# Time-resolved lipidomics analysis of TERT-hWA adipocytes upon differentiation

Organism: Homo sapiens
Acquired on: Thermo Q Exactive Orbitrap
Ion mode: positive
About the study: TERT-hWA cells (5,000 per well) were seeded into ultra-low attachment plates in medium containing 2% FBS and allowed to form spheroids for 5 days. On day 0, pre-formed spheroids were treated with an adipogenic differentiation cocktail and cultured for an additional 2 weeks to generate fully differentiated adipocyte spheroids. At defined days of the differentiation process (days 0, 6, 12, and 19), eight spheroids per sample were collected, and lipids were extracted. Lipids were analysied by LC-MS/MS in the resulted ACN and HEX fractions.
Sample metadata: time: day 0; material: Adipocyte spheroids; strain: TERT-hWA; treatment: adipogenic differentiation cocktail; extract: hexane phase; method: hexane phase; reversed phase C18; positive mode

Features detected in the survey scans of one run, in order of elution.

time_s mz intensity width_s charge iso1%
1382 918.849 8.0e4 16 - -
1385 497.398 5.5e4 21 - -
1388 464.294 6.1e4 78 - -
1388 923.808 5.6e4 19 - -
1388 297.279 5.0e4 21 - -
1388 585.478 4.9e4 19 - -
1391 400.298 5.5e4 78 - -
1391 480.158 5.4e4 45 - -
1393 284.332 6.2e4 162 - -
1393 310.223 6.1e4 168 - -
1393 514.876 4.9e4 29 - -
1396 391.258 4.4e4 26 - -
1399 906.826 7.0e4 29 - -
1399 325.221 6.8e4 205 - -
1399 588.553 6.6e4 122 - -
1399 257.175 4.9e4 50 - -
1399 628.195 4.6e4 16 - -
1401 892.834 1.1e5 19 1 67
1401 897.791 9.7e4 16 1 82
1401 672.779 5.1e4 32 - -
1404 322.296 5.6e4 32 - -
1404 399.179 5.5e4 72 - -
1404 456.231 5.2e4 167 - -
1404 385.293 4.9e4 69 - -
1404 329.230 4.8e4 37 - -
1404 463.132 4.7e4 43 - -
1407 355.282 7.8e4 359 - -
1407 295.190 5.3e4 24 - -
1407 346.032 5.1e4 48 - -
1407 300.217 4.8e4 24 - -
1407 392.229 4.4e4 29 - -
1409 317.115 1.9e5 242 - -
1409 455.314 6.9e4 308 - -
1409 348.202 5.2e4 67 - -
1412 359.205 7.0e4 250 - -
1412 330.264 4.6e4 51 - -
1414 932.866 1.1e5 27 1 80
1414 937.821 8.5e4 19 1 76
1414 379.253 5.6e4 27 - -
1417 352.103 5.4e4 45 - -
1420 430.244 1.7e5 258 - -
1420 276.145 5.1e4 37 - -
1422 374.063 9.0e4 255 - -
1422 462.147 7.8e4 173 - -
1422 288.217 5.7e4 51 - -
1425 310.201 6.0e4 117 - -
1425 421.889 5.3e4 128 - -
1425 291.157 4.9e4 24 - -
1425 628.195 4.7e4 24 - -
1425 367.211 4.7e4 32 - -
1425 498.401 4.6e4 21 - -
1425 336.238 4.6e4 40 - -
1428 563.371 5.6e4 32 - -
1428 555.177 5.1e4 21 - -
1428 272.259 4.9e4 37 - -
1428 371.885 4.6e4 101 - -
1428 286.165 4.6e4 27 - -
1430 279.194 5.1e4 51 - -
1430 328.249 5.1e4 24 - -
1430 273.139 4.7e4 32 - -
1433 927.779 5.4e4 11 - -
1433 406.281 4.5e4 21 - -
1436 407.280 4.9e4 91 - -
1438 300.181 5.4e4 176 - -
1438 297.279 5.1e4 72 - -
1441 427.246 5.4e4 85 - -
1441 267.269 5.3e4 24 - -
1441 316.212 4.8e4 45 - -
1444 289.178 5.3e4 146 - -
1444 263.082 5.1e4 19 - -
1446 358.251 5.8e4 154 - -
1446 463.132 5.5e4 32 - -
1446 514.877 4.8e4 27 - -
1446 585.478 4.5e4 45 - -
1446 268.199 4.4e4 27 - -
1449 885.790 1.3e5 16 - -
1449 638.657 5.3e4 35 - -
1449 674.775 4.6e4 24 - -
1449 497.398 4.5e4 21 - -
1452 880.834 1.5e5 21 1 67
1454 300.217 5.0e4 93 - -
1457 346.032 4.6e4 35 - -
1460 258.207 4.8e4 40 - -
1460 304.212 4.4e4 16 - -
1462 271.033 5.9e4 109 - -
1462 886.767 5.2e4 19 - -
1462 355.173 4.6e4 45 - -
1462 409.272 4.3e4 27 - -
1462 330.264 3.9e4 21 - -
1465 369.298 4.6e4 48 - -
1468 276.145 5.3e4 11 - -
1468 295.943 4.3e4 24 - -
1473 349.237 4.5e4 24 - -
1476 269.075 6.5e4 215 - -
1476 272.259 5.6e4 43 - -
1476 286.165 4.4e4 32 - -
1478 400.298 5.8e4 40 - -
1481 570.437 2.0e5 244 - -
1481 577.539 7.8e4 236 - -
1481 263.082 5.1e4 37 - -
1484 635.880 4.8e4 29 - -
1484 631.809 4.6e4 19 - -
1484 273.139 4.5e4 19 - -
1489 525.301 6.2e4 11 - -
1489 319.285 5.6e4 184 - -
1489 601.472 5.5e4 75 - -
1489 303.985 4.5e4 32 - -
1489 297.206 4.0e4 26 - -
1492 276.145 4.5e4 16 - -
1494 488.956 8.3e4 565 - -
1494 906.826 7.5e4 85 - -
1494 309.284 5.9e4 106 - -
1494 279.180 5.8e4 74 - -
1494 585.477 4.9e4 108 - -
1494 478.927 4.7e4 64 - -
1494 304.212 4.6e4 13 - -
1497 279.194 5.8e4 51 - -
1497 563.371 5.8e4 53 - -
1497 555.177 5.1e4 59 - -
1497 322.296 5.0e4 85 - -
1500 402.358 5.4e4 50 - -
1500 352.103 5.3e4 48 - -
1500 329.230 4.7e4 26 - -
1502 454.294 7.9e4 271 - -
1502 399.179 5.4e4 103 - -
1505 321.206 5.8e4 160 - -
1505 426.219 4.7e4 21 - -
1505 359.859 4.3e4 35 - -
1508 604.791 5.3e4 37 - -
1508 290.277 4.7e4 21 - -
1508 298.246 4.6e4 13 - -
1508 334.332 4.6e4 16 - -
1510 777.813 7.0e4 315 - -
1510 336.239 5.0e4 21 - -
1510 330.264 4.3e4 26 - -
1513 571.437 5.1e4 130 - -
1513 281.211 4.7e4 29 - -
1521 297.279 5.9e4 37 - -
1521 252.051 5.5e4 74 - -
1524 327.382 5.5e4 29 - -
1524 252.217 4.4e4 11 - -
1526 886.768 5.0e4 40 - -
1526 672.778 4.9e4 32 - -
1529 326.254 5.7e4 72 - -
1529 344.035 4.9e4 69 - -
1529 688.200 4.1e4 16 - -
1531 626.213 6.2e4 88 - -
1531 606.788 5.6e4 167 - -
1531 257.175 5.1e4 85 - -
1531 267.232 4.9e4 82 - -
1534 439.872 5.6e4 210 - -
1534 830.807 4.7e4 37 - -
1537 357.204 5.4e4 168 - -
1537 311.295 5.2e4 24 - -
1537 478.927 5.1e4 42 - -
1537 555.178 4.8e4 53 - -
1539 276.181 6.4e4 128 - -
1539 594.602 5.2e4 32 - -
1539 362.228 4.9e4 50 - -
1539 631.810 4.8e4 42 - -
1539 334.332 4.4e4 19 - -
1542 300.217 5.7e4 48 - -
1542 371.885 4.5e4 19 - -
1542 257.211 4.4e4 19 - -
1545 400.298 6.0e4 58 - -
1545 555.466 5.7e4 45 - -
1545 371.101 5.5e4 63 - -
1545 405.264 4.8e4 21 - -
1545 305.172 4.7e4 42 - -
1545 497.398 4.6e4 19 - -
1545 560.522 4.6e4 21 - -
1547 418.244 4.2e4 26 - -
1550 463.132 5.1e4 85 - -
1550 560.424 5.0e4 21 - -
1550 628.194 5.0e4 69 - -
1550 524.396 4.6e4 45 - -
1553 462.147 5.3e4 29 - -
1555 301.988 4.3e4 16 - -
1558 670.838 6.0e4 95 - -
1558 334.837 4.6e4 26 - -
1561 538.146 5.5e4 34 - -
1563 646.460 5.2e4 45 - -
1563 389.112 4.8e4 24 - -
1566 300.181 5.7e4 56 - -
1566 291.157 5.3e4 42 - -
1566 310.200 4.6e4 16 - -
1568 307.304 5.9e4 21 - -
1568 346.032 5.0e4 77 - -
1568 359.859 4.8e4 13 - -
1571 300.254 4.6e4 26 - -
1571 402.358 4.6e4 26 - -
1576 439.872 5.2e4 40 - -
1576 274.171 5.1e4 42 - -
1576 336.238 4.8e4 50 - -
1576 477.906 4.7e4 40 - -
1579 680.867 5.8e4 167 - -
1579 316.212 5.6e4 71 - -
1579 264.929 4.8e4 24 - -
1579 307.152 4.6e4 19 - -
1579 371.885 4.5e4 29 - -
1582 289.178 5.8e4 32 - -
1582 357.919 4.3e4 40 - -
1584 284.331 5.1e4 69 - -
1587 409.918 5.2e4 45 - -
1587 399.179 5.1e4 24 - -
1587 326.254 5.1e4 42 - -
1590 384.347 4.5e4 50 - -
1592 323.147 1.2e5 717 - -
1592 327.382 5.6e4 40 - -
1592 405.264 5.0e4 21 - -
1592 659.514 5.0e4 34 - -
1595 441.211 7.8e4 239 - -
1598 317.305 9.7e4 832 - -
1600 555.467 5.4e4 21 - -
1600 290.277 5.4e4 50 - -
1600 429.844 4.9e4 45 - -
1600 353.231 4.8e4 18 - -
1603 303.290 9.3e4 789 - -
1606 439.383 1.7e5 872 - -
1606 658.511 1.4e5 1010 - -
1606 289.178 5.2e4 50 - -
1606 322.296 4.8e4 48 - -
1608 476.419 7.6e4 270 - -
1608 286.238 7.0e4 883 - -
1608 273.139 5.9e4 143 - -
1611 283.116 1.2e5 583 - -
1611 538.164 7.0e4 506 - -
1611 672.526 5.9e4 114 - -
1611 334.295 4.8e4 19 - -
1614 395.357 1.4e5 1169 - -
1614 278.132 8.5e4 703 - -
1614 377.269 7.5e4 538 - -
1614 638.657 6.3e4 74 - -
1614 288.217 6.0e4 215 - -
1614 353.194 5.8e4 289 - -
1614 478.928 5.8e4 56 - -
1614 524.396 5.4e4 82 - -
1614 389.112 5.2e4 24 - -
1614 256.162 4.9e4 27 - -
1616 422.327 1.6e5 588 - -
1616 378.213 1.5e5 714 - -
1616 276.145 6.5e4 363 - -
1616 367.210 6.0e4 98 - -
1616 462.147 5.8e4 124 - -
1616 419.352 5.7e4 50 - -
1616 344.035 5.7e4 27 - -
1616 299.185 4.5e4 27 - -
1619 276.879 8.9e4 749 - -
1619 257.100 8.0e4 628 - -
1619 392.229 7.9e4 519 - -
1619 297.279 7.5e4 399 - -
1619 594.602 6.6e4 108 - -
1619 380.228 6.4e4 344 - -
1619 258.207 5.2e4 27 - -
1619 389.269 4.9e4 19 - -
1619 279.143 4.5e4 27 - -
1622 626.212 7.7e4 230 - -
1622 279.121 7.4e4 596 - -
1622 761.221 7.0e4 690 - -
1622 319.285 6.3e4 199 - -
1622 349.237 6.2e4 444 - -
1622 410.940 5.5e4 19 - -
1622 336.238 5.1e4 42 - -
1624 411.173 1.3e5 631 - -
1624 469.394 1.1e5 781 - -
1624 400.828 8.6e4 684 - -
1624 263.082 5.5e4 109 - -
1624 365.346 4.8e4 21 - -
1627 552.198 1.6e5 781 - -
1627 257.211 5.8e4 69 - -
1627 404.208 5.0e4 24 - -
1627 688.522 5.0e4 50 - -
1627 458.844 4.7e4 24 - -
1630 265.180 1.1e5 620 - -
1630 326.269 9.7e4 765 - -
1630 284.267 9.2e4 1126 - -
1630 330.264 5.5e4 40 - -
1630 688.201 5.2e4 40 - -
1632 294.155 2.0e5 754 - -
1632 353.158 8.1e4 575 - -
1632 341.094 7.6e4 591 - -
1632 265.105 7.0e4 371 - -
1635 262.913 2.0e5 370 - -
1635 255.232 1.9e5 925 - -
1635 335.222 1.4e5 711 - -
1635 362.217 1.3e5 1048 - -
1635 537.167 1.2e5 599 - -
1635 304.176 1.2e5 719 - -
1635 281.136 1.0e5 591 - -
1635 347.890 8.6e4 220 - -
1635 359.859 7.4e4 257 - -
1635 309.284 6.5e4 111 - -
1635 460.307 6.2e4 21 - -
1635 364.175 5.9e4 50 - -
1635 322.296 5.7e4 61 - -
1637 253.180 1.7e5 797 - -
1637 251.201 1.3e5 569 - -
1637 295.116 1.2e5 578 - -
1637 553.199 8.1e4 578 - -
1637 293.210 7.6e4 591 - -
1637 277.178 7.2e4 583 - -
1637 348.202 7.0e4 212 - -
1637 585.477 5.8e4 56 - -
1637 390.856 5.4e4 32 - -
1637 400.249 4.3e4 21 - -
1640 285.169 7.3e4 564 - -
1640 399.250 6.7e4 319 - -
1640 405.264 6.1e4 29 - -
1640 300.181 5.8e4 79 - -
1640 281.211 5.2e4 64 - -
1640 429.844 5.1e4 63 - -
1640 284.222 4.8e4 16 - -
1643 285.965 1.2e5 415 - -
1643 260.150 1.1e5 757 - -
1643 297.169 9.1e4 612 - -
1643 299.258 8.7e4 813 - -
1643 493.445 7.8e4 225 - -
1643 391.258 7.1e4 487 - -
1643 295.190 6.6e4 516 - -
1643 268.199 5.7e4 32 - -
1645 281.165 1.4e5 578 - -
1645 338.232 8.4e4 575 - -
1645 364.234 8.2e4 840 - -
1645 326.254 6.4e4 225 - -
1645 272.259 5.5e4 84 - -
1645 402.358 4.5e4 24 - -
1648 475.416 2.0e5 452 - -
1648 379.253 8.4e4 408 - -
1648 330.170 8.3e4 588 - -
1651 260.186 1.5e5 604 - -
1651 293.196 9.9e4 952 - -
1651 646.460 6.1e4 124 - -
1651 555.177 5.6e4 101 - -
1653 289.932 1.3e5 246 - -
1653 277.142 1.2e5 644 - -
1653 320.872 9.7e4 196 - -
1653 531.478 9.3e4 450 - -
1653 362.227 6.5e4 159 - -
1653 454.293 6.0e4 37 - -
1653 334.837 5.9e4 153 - -
1653 520.438 5.3e4 53 - -
1653 415.317 5.1e4 53 - -
1653 538.801 5.1e4 16 - -
1656 492.442 2.0e5 299 - -
1656 338.269 1.4e5 532 - -
1656 402.825 8.3e4 658 - -
1656 388.859 7.6e4 191 - -
1656 286.202 6.6e4 527 - -
1656 628.194 6.4e4 103 - -
1656 305.172 5.7e4 21 - -
1656 666.688 5.6e4 69 - -
1659 372.320 2.0e5 735 - -
1659 420.320 2.0e5 623 - -
1659 265.217 1.8e5 789 - -
1659 256.264 1.4e5 848 - -
1659 301.901 1.2e5 711 - -
1659 320.207 9.9e4 733 - -
1659 560.424 5.8e4 42 - -
1659 291.157 5.3e4 42 - -
1659 641.838 5.1e4 16 - -
1661 327.142 1.9e5 586 - -
1661 363.253 1.9e5 735 - -
1661 274.165 1.5e5 832 - -
1661 450.358 1.3e5 586 - -
1661 389.346 8.0e4 914 - -
1661 464.293 8.0e4 500 - -
1661 357.919 7.3e4 257 - -
1661 381.341 7.2e4 402 - -
1661 301.988 6.2e4 204 - -
1661 299.185 4.8e4 24 - -
1664 422.290 1.0e5 760 - -
1664 257.175 6.4e4 167 - -
1664 336.238 5.7e4 24 - -
1664 391.311 5.6e4 386 - -
1666 751.563 5.8e4 21 - -
1666 430.126 4.9e4 18 - -
1669 414.313 1.5e5 741 - -
1669 300.202 1.4e5 1142 - -
1669 341.195 7.6e4 578 - -
1669 321.241 7.4e4 548 - -
1669 278.160 6.3e4 29 - -
1669 322.869 6.1e4 132 - -
1669 272.222 5.9e4 263 - -
1669 353.230 5.7e4 42 - -
1669 329.211 4.7e4 42 - -
1672 281.248 1.3e5 856 - -
1672 316.175 8.4e4 848 - -
1672 465.378 8.3e4 917 - -
1672 311.295 7.0e4 161 - -
1674 267.158 1.3e5 885 - -
1674 376.233 9.1e4 749 - -
1674 386.919 8.2e4 161 - -
1674 264.910 8.1e4 188 - -
1674 495.834 6.7e4 392 - -
1674 291.872 5.9e4 148 - -
1674 638.657 5.5e4 29 - -
1674 289.178 4.9e4 24 - -
1674 330.191 4.8e4 32 - -
1677 269.248 1.7e5 864 - -
1677 325.293 6.0e4 79 - -
